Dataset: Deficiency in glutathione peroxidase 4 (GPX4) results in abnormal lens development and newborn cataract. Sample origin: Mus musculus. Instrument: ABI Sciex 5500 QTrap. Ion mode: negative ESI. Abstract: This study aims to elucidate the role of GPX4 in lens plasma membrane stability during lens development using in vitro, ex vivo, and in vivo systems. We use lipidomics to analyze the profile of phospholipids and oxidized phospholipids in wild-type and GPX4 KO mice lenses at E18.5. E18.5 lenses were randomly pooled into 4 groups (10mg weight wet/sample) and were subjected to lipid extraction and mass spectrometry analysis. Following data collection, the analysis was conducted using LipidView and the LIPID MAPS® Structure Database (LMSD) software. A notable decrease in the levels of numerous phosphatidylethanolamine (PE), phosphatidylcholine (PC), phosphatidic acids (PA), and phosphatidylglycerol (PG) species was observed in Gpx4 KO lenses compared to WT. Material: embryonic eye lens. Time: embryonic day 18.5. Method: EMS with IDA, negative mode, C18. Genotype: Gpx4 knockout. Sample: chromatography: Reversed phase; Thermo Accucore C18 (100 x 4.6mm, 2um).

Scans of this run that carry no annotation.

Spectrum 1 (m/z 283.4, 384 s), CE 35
1. 116.3|18
2. 136.4|14
3. 138.3|20
4. 166.8|18
5. 176.3|14
6. 178.4|31
7. 194.3|17
8. 198.4|73
9. 212.5|18
10. 216.4|33
11. 222.5|100
12. 223.4|31
13. 238.3|39
14. 239.6|12
15. 242.2|35
16. 254.4|22
17. 262.5|50
18. 263.7|13

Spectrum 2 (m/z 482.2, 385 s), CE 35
1. 171.3|14
2. 204.4|36
3. 282.7|40
4. 283.7|88
5. 284.7|100
6. 297.3|39
7. 297.9|15
8. 308.7|30
9. 312.3|17
10. 317.4|21
11. 337.4|13
12. 357.5|13
13. 397.6|12
14. 417.5|10
15. 421.4|27
16. 435.5|32
17. 441.3|11
18. 461.4|31

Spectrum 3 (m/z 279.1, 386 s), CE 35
1. 134.4|21
2. 170.2|14
3. 174.5|12
4. 180.3|8
5. 192.3|19
6. 194.5|35
7. 210.3|22
8. 214.5|10
9. 218.5|35
10. 219.0|16
11. 228.3|12
12. 232.1|52
13. 232.8|6
14. 234.2|7
15. 238.6|100
16. 250.4|8
17. 258.4|94
18. 260.7|8

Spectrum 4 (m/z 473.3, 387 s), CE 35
1. 242.4|76
2. 266.9|13
3. 288.1|13
4. 304.6|79
5. 308.4|16
6. 326.6|27
7. 328.5|100
8. 346.4|31
9. 366.4|33
10. 388.2|13
11. 392.3|54
12. 412.5|33
13. 428.7|49
14. 452.4|43

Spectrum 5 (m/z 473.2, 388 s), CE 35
1. 172.2|21
2. 204.6|49
3. 300.3|35
4. 304.6|35
5. 306.4|42
6. 328.4|100
7. 330.1|25
8. 336.6|26
9. 348.4|84
10. 372.4|39
11. 392.4|26
12. 412.4|60
13. 426.6|28
14. 432.5|51
15. 452.5|54

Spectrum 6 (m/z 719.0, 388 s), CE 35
1. 332.5|29
2. 352.4|33
3. 360.3|40
4. 366.5|42
5. 410.6|33
6. 426.5|34
7. 450.4|33
8. 454.4|36
9. 470.5|35
10. 494.4|51
11. 514.5|57
12. 554.5|64
13. 598.6|64
14. 618.6|39
15. 638.6|29
16. 658.6|39
17. 698.6|33
18. 718.7|100

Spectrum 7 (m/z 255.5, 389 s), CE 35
1. 110.3|47
2. 153.2|9
3. 166.2|31
4. 170.2|100
5. 192.2|36
6. 210.5|53
7. 211.4|11
8. 211.8|18
9. 214.3|22
10. 226.5|18

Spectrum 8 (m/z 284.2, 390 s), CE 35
1. 133.1|51
2. 149.3|33
3. 153.4|45
4. 177.5|20
5. 179.4|23
6. 199.4|17
7. 203.4|19
8. 215.4|39
9. 217.4|22
10. 222.5|18
11. 223.3|97
12. 239.6|39
13. 243.5|100
14. 255.4|37
15. 263.5|78
16. 265.1|13
17. 265.6|23
18. 284.2|37

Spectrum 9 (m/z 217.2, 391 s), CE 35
1. 112.2|12
2. 116.5|7
3. 128.3|19
4. 130.3|16
5. 132.3|22
6. 136.5|6
7. 148.2|27
8. 152.4|30
9. 154.3|12
10. 156.3|100
11. 157.2|7
12. 166.4|12
13. 170.5|17
14. 176.3|61
15. 188.3|6
16. 196.3|91
17. 198.3|14
18. 217.4|33

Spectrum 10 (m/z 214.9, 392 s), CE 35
1. 136.3|14
2. 154.3|18
3. 155.4|58
4. 156.5|100
5. 194.4|34
6. 196.9|6

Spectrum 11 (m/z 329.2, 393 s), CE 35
1. 112.2|9
2. 174.5|7
3. 198.4|6
4. 200.4|8
5. 204.5|9
6. 218.8|5
7. 224.3|6
8. 230.5|24
9. 250.6|8
10. 260.4|6
11. 268.5|6
12. 280.5|6
13. 284.6|100
14. 288.4|12
15. 308.4|42
16. 310.5|8
17. 311.3|4
18. 329.5|14

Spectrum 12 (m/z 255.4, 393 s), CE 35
1. 128.2|15
2. 142.2|72
3. 150.4|41
4. 152.3|23
5. 166.4|15
6. 170.0|95
7. 171.0|77
8. 174.4|46
9. 182.4|15
10. 187.5|38
11. 191.3|21
12. 192.1|38
13. 194.5|44
14. 210.6|100
15. 214.4|21
16. 234.3|36
17. 236.3|41
18. 255.6|15

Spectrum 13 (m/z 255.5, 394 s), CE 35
1. 142.1|17
2. 150.3|20
3. 152.3|24
4. 162.6|7
5. 171.3|15
6. 182.5|24
7. 186.1|28
8. 194.4|12
9. 195.1|12
10. 210.7|23
11. 214.7|8
12. 214.9|13
13. 215.4|19
14. 226.5|10
15. 234.4|23
16. 235.2|24
17. 236.7|8
18. 255.4|100

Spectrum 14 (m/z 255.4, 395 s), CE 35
1. 100.2|21
2. 104.2|14
3. 117.2|15
4. 130.1|7
5. 142.2|11
6. 150.3|23
7. 152.5|19
8. 170.4|100
9. 190.5|13
10. 194.4|41
11. 206.5|12
12. 210.5|11
13. 211.4|12
14. 214.5|31
15. 234.5|35
16. 236.0|12
17. 236.5|42
18. 255.7|24

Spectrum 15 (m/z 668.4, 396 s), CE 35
1. 254.7|100
2. 255.5|80
3. 427.3|6
4. 452.6|8

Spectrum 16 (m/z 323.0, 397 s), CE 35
1. 145.1|9
2. 186.5|17
3. 192.3|32
4. 198.5|52
5. 208.5|9
6. 212.4|13
7. 218.5|50
8. 220.3|29
9. 238.3|35
10. 242.6|14
11. 258.3|27
12. 262.3|17
13. 274.2|12
14. 276.5|15
15. 278.5|29
16. 282.2|37
17. 302.5|100
18. 303.2|10

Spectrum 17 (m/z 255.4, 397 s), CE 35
1. 108.3|15
2. 110.3|13
3. 142.3|14
4. 150.2|31
5. 152.3|24
6. 153.2|15
7. 164.2|23
8. 166.6|39
9. 170.5|35
10. 190.2|14
11. 192.5|15
12. 194.2|35
13. 210.5|42
14. 214.5|34
15. 215.9|16
16. 234.4|21
17. 236.4|31
18. 255.6|100

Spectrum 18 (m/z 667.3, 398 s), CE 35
1. 254.6|100
2. 428.7|13
3. 667.1|61

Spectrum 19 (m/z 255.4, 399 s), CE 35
1. 157.0|100
2. 170.3|67
3. 214.4|100

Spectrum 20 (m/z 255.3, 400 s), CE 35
1. 122.3|16
2. 146.3|19
3. 148.7|16
4. 150.5|35
5. 152.3|33
6. 162.4|20
7. 164.5|22
8. 166.3|16
9. 170.3|100
10. 186.4|32
11. 190.4|18
12. 194.4|36
13. 210.6|63
14. 214.2|70
15. 214.9|24
16. 226.3|13
17. 234.3|63
18. 236.4|20

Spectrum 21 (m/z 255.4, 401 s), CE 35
1. 142.4|30
2. 150.3|39
3. 152.5|32
4. 170.3|83
5. 172.4|26
6. 192.5|29
7. 192.9|29
8. 194.3|36
9. 195.7|20
10. 208.8|23
11. 209.8|26
12. 210.5|50
13. 214.2|50
14. 226.3|24
15. 234.3|17
16. 235.4|38
17. 236.6|44
18. 255.5|100

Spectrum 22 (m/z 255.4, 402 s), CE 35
1. 104.3|43
2. 110.5|22
3. 130.1|30
4. 142.3|48
5. 143.2|43
6. 154.7|69
7. 166.3|81
8. 170.3|100
9. 182.4|30
10. 186.5|37
11. 192.5|24
12. 194.5|76
13. 208.6|24
14. 210.7|24
15. 214.5|33
16. 215.6|33

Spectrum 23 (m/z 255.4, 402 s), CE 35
1. 128.2|12
2. 132.0|12
3. 142.2|50
4. 148.4|11
5. 155.4|23
6. 166.5|22
7. 168.3|17
8. 171.0|42
9. 182.4|21
10. 192.7|12
11. 194.5|29
12. 195.4|16
13. 208.6|18
14. 210.6|16
15. 211.3|12
16. 235.3|23
17. 238.2|9
18. 255.3|100

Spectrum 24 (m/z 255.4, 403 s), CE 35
1. 110.3|22
2. 132.4|29
3. 140.4|16
4. 142.4|53
5. 150.3|22
6. 152.4|38
7. 153.2|14
8. 170.4|44
9. 171.0|25
10. 187.2|15
11. 190.1|42
12. 192.0|17
13. 194.1|81
14. 210.6|77
15. 211.2|26
16. 214.4|69
17. 234.5|100
18. 255.6|25

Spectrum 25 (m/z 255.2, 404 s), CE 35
1. 104.4|29
2. 118.4|29
3. 128.3|23
4. 130.6|19
5. 140.3|100
6. 142.3|96
7. 146.4|20
8. 152.6|35
9. 154.2|23
10. 164.3|34
11. 166.3|45
12. 170.3|67
13. 174.6|28
14. 190.3|27
15. 194.6|72
16. 210.4|21
17. 214.2|71
18. 234.2|54

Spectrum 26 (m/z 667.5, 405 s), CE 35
1. 254.6|100
2. 255.6|6

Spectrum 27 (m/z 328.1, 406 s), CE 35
1. 112.2|46
2. 125.3|5
3. 135.1|8
4. 219.1|24
5. 223.4|5
6. 229.9|8
7. 235.5|5
8. 239.4|5
9. 241.5|5
10. 255.7|9
11. 263.2|12
12. 267.4|8
13. 281.7|25
14. 283.5|30
15. 287.5|12
16. 299.6|45
17. 307.4|100
18. 309.8|14

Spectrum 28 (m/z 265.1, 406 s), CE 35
1. 109.4|54
2. 110.3|53
3. 112.3|5
4. 122.2|7
5. 140.2|22
6. 148.4|18
7. 158.5|5
8. 160.4|12
9. 176.5|8
10. 178.2|18
11. 180.3|20
12. 204.4|11
13. 216.4|29
14. 224.5|34
15. 236.1|4
16. 244.5|100
17. 246.3|16

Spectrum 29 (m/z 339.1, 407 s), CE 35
1. 162.4|100
2. 170.5|8
3. 196.5|5
4. 198.3|9
5. 214.3|13
6. 220.6|11
7. 232.4|17
8. 235.6|33
9. 238.2|9
10. 258.4|7
11. 272.3|8
12. 274.6|18
13. 276.3|7
14. 278.4|9
15. 280.2|15
16. 298.3|44
17. 318.3|40
18. 320.9|8

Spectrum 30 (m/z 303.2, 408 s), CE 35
1. 154.2|31
2. 196.3|100
3. 238.5|23
4. 256.3|13
5. 258.5|6
6. 282.3|7

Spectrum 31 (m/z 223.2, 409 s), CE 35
1. 116.3|22
2. 120.3|17
3. 138.7|22
4. 150.3|57
5. 158.5|100
6. 162.3|24
7. 176.5|52
8. 178.6|7
9. 179.3|17
10. 182.2|22
11. 194.4|37
12. 202.2|76

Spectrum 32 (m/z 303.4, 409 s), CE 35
1. 154.3|49
2. 155.1|14
3. 196.4|100
4. 196.8|24
5. 238.5|28
6. 256.0|6

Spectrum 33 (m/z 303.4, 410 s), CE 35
1. 136.2|12
2. 154.3|49
3. 196.4|100
4. 197.3|5
5. 238.4|39
6. 239.8|3
7. 258.8|4
8. 282.3|4

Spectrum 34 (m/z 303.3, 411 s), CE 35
1. 154.2|52
2. 154.9|10
3. 196.3|100
4. 217.0|4
5. 238.4|24
6. 256.5|18
7. 282.1|5

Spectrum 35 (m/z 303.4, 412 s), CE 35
1. 136.6|22
2. 154.3|100
3. 155.2|10
4. 196.2|27
5. 196.9|10
6. 238.4|7

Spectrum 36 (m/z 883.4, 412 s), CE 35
1. 280.3|3
2. 280.8|4
3. 302.6|53
4. 314.3|3
5. 416.6|100
6. 438.7|14
7. 578.9|32
8. 596.7|6
9. 600.9|3
10. 883.3|97

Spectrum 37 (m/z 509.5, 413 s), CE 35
1. 288.6|36
2. 302.9|5
3. 375.6|15
4. 389.6|65
5. 390.6|100
6. 402.6|97

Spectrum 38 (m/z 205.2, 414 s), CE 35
1. 116.4|10
2. 120.2|29
3. 132.2|22
4. 156.3|29
5. 160.4|33
6. 160.9|4
7. 162.3|16
8. 164.3|76
9. 175.0|3
10. 184.3|35
11. 204.9|100

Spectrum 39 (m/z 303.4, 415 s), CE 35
1. 154.3|86
2. 196.4|100
3. 238.3|25
4. 256.5|12

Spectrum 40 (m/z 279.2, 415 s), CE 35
1. 120.6|8
2. 130.2|9
3. 166.3|9
4. 192.2|26
5. 194.5|15
6. 214.3|21
7. 218.3|46
8. 220.4|11
9. 230.3|16
10. 232.4|100
11. 233.8|9
12. 234.5|12
13. 238.3|63
14. 239.0|17
15. 242.5|11
16. 258.6|47
17. 260.3|22
18. 279.5|32

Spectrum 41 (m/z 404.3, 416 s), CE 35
1. 147.6|20
2. 163.4|27
3. 165.3|34
4. 279.3|23
5. 302.5|23
6. 303.4|39
7. 315.6|33
8. 316.5|29
9. 319.4|39
10. 323.6|31
11. 326.1|37
12. 339.7|100
13. 343.4|57
14. 357.6|69
15. 363.4|39
16. 383.5|58
17. 385.6|26
18. 388.6|34

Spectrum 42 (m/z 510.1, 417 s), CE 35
1. 147.2|1
2. 232.5|2
3. 236.7|1
4. 288.5|3
5. 289.6|3
6. 328.9|1
7. 340.9|1
8. 376.6|2
9. 383.5|2
10. 390.7|5
11. 391.6|18
12. 393.2|1
13. 402.7|7
14. 403.6|19
15. 449.3|2
16. 464.0|1
17. 494.8|1
18. 509.7|100

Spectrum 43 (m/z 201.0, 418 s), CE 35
1. 138.3|24
2. 140.1|3
3. 152.3|8
4. 154.3|52
5. 156.5|100
6. 157.6|11
7. 160.3|13
8. 172.3|8
9. 180.2|6
10. 180.6|10
11. 182.6|12
12. 185.4|8
13. 201.4|19

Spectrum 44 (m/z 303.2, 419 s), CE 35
1. 136.1|4
2. 154.2|47
3. 196.3|100
4. 238.5|34
5. 256.2|9
6. 258.4|8
7. 282.5|11
8. 303.6|100

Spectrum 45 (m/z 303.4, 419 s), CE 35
1. 154.3|48
2. 196.3|100
3. 197.2|5
4. 238.5|21
5. 256.2|13
6. 258.6|10
7. 303.6|32

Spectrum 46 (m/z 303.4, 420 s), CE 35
1. 154.3|65
2. 196.4|58
3. 197.1|16
4. 238.4|20
5. 256.4|12
6. 303.6|100

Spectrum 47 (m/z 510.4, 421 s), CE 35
1. 376.5|14
2. 390.6|26
3. 391.7|100
4. 393.2|4
5. 402.6|22
6. 403.6|95
7. 407.2|4

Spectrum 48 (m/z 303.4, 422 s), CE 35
1. 154.3|43
2. 155.1|8
3. 196.3|100
4. 238.4|18
5. 256.6|11
6. 262.1|5
7. 303.6|61

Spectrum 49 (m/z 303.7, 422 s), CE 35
1. 154.3|3
2. 155.2|1
3. 196.3|2
4. 197.4|11
5. 239.5|5
6. 257.4|2
7. 263.2|1
8. 303.6|100

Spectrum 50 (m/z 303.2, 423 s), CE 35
1. 154.3|42
2. 196.3|100
3. 197.2|4
4. 238.2|5
5. 238.7|19

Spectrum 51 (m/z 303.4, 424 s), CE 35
1. 154.3|51
2. 154.9|6
3. 196.3|100
4. 197.2|13
5. 238.4|17
6. 256.3|18

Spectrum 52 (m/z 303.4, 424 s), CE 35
1. 154.3|55
2. 196.4|100
3. 238.6|30
4. 256.3|18

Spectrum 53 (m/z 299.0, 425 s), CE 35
1. 154.3|42
2. 194.5|5
3. 196.4|98
4. 197.2|9
5. 210.5|6
6. 236.6|4
7. 238.4|100
8. 239.3|5
9. 252.6|24
10. 258.7|4
11. 278.4|6
12. 279.3|3

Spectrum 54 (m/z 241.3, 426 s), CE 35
1. 116.4|24
2. 130.3|7
3. 132.4|100
4. 150.3|4
5. 152.4|4
6. 154.4|4
7. 160.4|3
8. 165.6|3
9. 177.3|8
10. 196.4|82
11. 197.2|3
12. 200.4|8
13. 220.4|29
14. 223.9|3
15. 241.3|28

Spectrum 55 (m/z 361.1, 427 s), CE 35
1. 180.3|11
2. 212.3|11
3. 216.3|15
4. 226.5|20
5. 230.3|9
6. 232.5|9
7. 244.2|9
8. 272.3|14
9. 276.5|19
10. 280.3|13
11. 300.3|63
12. 312.7|9
13. 314.5|26
14. 316.5|12
15. 320.3|53
16. 321.8|16
17. 340.5|100
18. 342.4|9

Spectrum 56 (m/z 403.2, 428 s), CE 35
1. 162.4|78
2. 186.4|22
3. 193.3|63
4. 230.3|35
5. 258.3|34
6. 298.4|28
7. 302.4|70
8. 308.8|25
9. 314.1|28
10. 318.2|23
11. 322.4|82
12. 324.6|26
13. 334.5|54
14. 342.4|88
15. 356.6|78
16. 358.8|36
17. 362.3|64
18. 382.3|100

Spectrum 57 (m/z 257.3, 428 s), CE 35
1. 152.4|7
2. 154.2|100
3. 172.4|3
4. 196.3|85
5. 216.4|4
6. 236.5|6
7. 238.5|14
8. 257.6|5

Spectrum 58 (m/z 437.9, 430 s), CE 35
1. 264.6|24
2. 273.4|19
3. 296.5|21
4. 309.5|28
5. 313.5|49
6. 317.3|54
7. 325.5|26
8. 329.3|20
9. 333.4|49
10. 337.5|25
11. 357.5|56
12. 373.5|24
13. 377.5|60
14. 391.7|23
15. 393.7|22
16. 397.4|71
17. 417.4|100
18. 419.5|22

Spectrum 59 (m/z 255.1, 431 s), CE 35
1. 142.3|23
2. 165.2|21
3. 166.3|24
4. 170.3|81
5. 186.8|16
6. 190.4|16
7. 194.4|49
8. 208.3|28
9. 214.4|100
10. 234.4|26
11. 235.4|15
12. 255.5|27

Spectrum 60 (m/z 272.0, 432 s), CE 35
1. 147.3|23
2. 155.2|15
3. 187.4|25
4. 188.0|20
5. 201.1|17
6. 207.4|15
7. 208.7|14
8. 209.6|20
9. 211.3|88
10. 223.8|15
11. 225.6|100
12. 226.7|29
13. 227.6|21
14. 231.4|23
15. 232.1|15
16. 251.0|21
17. 251.5|69
18. 253.4|17
